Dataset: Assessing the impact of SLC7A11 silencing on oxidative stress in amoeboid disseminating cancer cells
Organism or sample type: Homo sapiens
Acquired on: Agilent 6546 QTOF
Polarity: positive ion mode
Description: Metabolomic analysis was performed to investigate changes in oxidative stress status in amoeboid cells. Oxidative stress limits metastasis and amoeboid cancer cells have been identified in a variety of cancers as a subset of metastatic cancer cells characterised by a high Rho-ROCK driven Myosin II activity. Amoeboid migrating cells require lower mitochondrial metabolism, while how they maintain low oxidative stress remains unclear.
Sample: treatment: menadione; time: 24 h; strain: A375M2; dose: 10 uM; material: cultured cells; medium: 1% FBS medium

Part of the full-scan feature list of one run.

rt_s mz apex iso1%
214 465.981 9.7e3 -
214 211.143 9.5e3 -
214 171.148 7.6e3 -
214 444.029 7.4e3 -
214 286.174 7.4e3 -
214 806.050 7.2e3 -
214 612.257 7.1e3 -
214 150.076 7.0e3 -
214 466.010 7.0e3 -
214 110.070 6.8e3 -
214 702.064 6.6e3 -
214 766.034 6.4e3 32
214 170.117 6.2e3 -
214 370.279 6.0e3 -
214 580.012 5.5e3 -
214 102.054 5.3e3 -
214 303.237 5.3e3 -
215 708.076 3.2e4 29
215 281.123 3.1e4 12
215 567.958 2.9e4 17
215 160.132 2.8e4 -
215 545.976 2.7e4 16
215 235.117 2.0e4 17
215 250.091 1.7e4 17
215 130.085 1.7e4 -
215 428.284 1.5e4 23
215 298.095 1.3e4 -
215 371.226 1.2e4 -
215 494.294 1.0e4 -
215 119.034 1.0e4 -
215 100.075 1.0e4 -
215 141.138 9.1e3 -
215 828.033 8.4e3 -
215 405.206 6.9e3 -
215 110.096 6.5e3 -
215 410.273 6.3e3 -
215 361.181 6.3e3 -
216 214.154 3.2e4 17
216 294.141 2.5e4 16
216 115.122 2.1e4 -
216 150.054 1.2e4 -
216 181.096 1.2e4 -
216 266.185 1.2e4 -
216 226.154 1.1e4 -
216 297.226 9.0e3 -
216 255.132 8.8e3 -
216 293.193 8.3e3 25
216 158.116 7.6e3 -
216 122.059 7.2e3 -
216 249.083 6.4e3 -
216 311.242 6.3e3 -
216 323.242 6.2e3 -
216 418.239 5.8e3 -
216 350.250 5.7e3 -
216 475.297 5.5e3 -
217 314.205 3.3e4 19
217 316.123 1.8e4 25
217 583.923 1.1e4 20
217 229.153 1.1e4 -
217 339.200 7.1e3 -
217 123.116 5.7e3 -
218 241.153 3.2e4 19
218 589.939 1.7e4 21
218 611.921 7.7e3 17
218 330.200 6.6e3 -
218 446.081 5.9e3 -
219 170.080 2.1e4 -
219 106.064 1.8e4 -
219 561.942 1.2e4 -
219 123.067 1.0e4 -
219 248.148 6.4e3 -
219 424.100 5.4e3 -
220 200.973 1.8e4 -
220 158.153 1.7e4 -
220 137.070 1.3e4 12
220 320.931 5.9e3 -
220 178.992 5.6e3 -
220 137.046 5.3e3 -
221 164.929 2.3e4 -
221 241.117 2.1e4 15
221 162.972 1.0e4 -
221 322.147 8.3e3 -
221 283.138 7.3e3 -
221 130.049 6.3e3 -
222 130.097 1.3e4 -
222 214.944 1.1e4 -
222 142.947 7.1e3 -
223 152.944 2.1e4 -
224 280.090 1.0e4 -
227 162.049 9.0e3 -
228 203.051 7.5e3 -
229 212.973 1.3e4 12
229 379.055 8.6e3 -
229 242.915 7.7e3 -
229 195.002 6.6e3 -
229 190.991 6.4e3 -
229 206.054 5.3e3 -
230 272.159 1.3e4 18
230 341.108 7.3e3 -
231 136.930 3.0e4 -
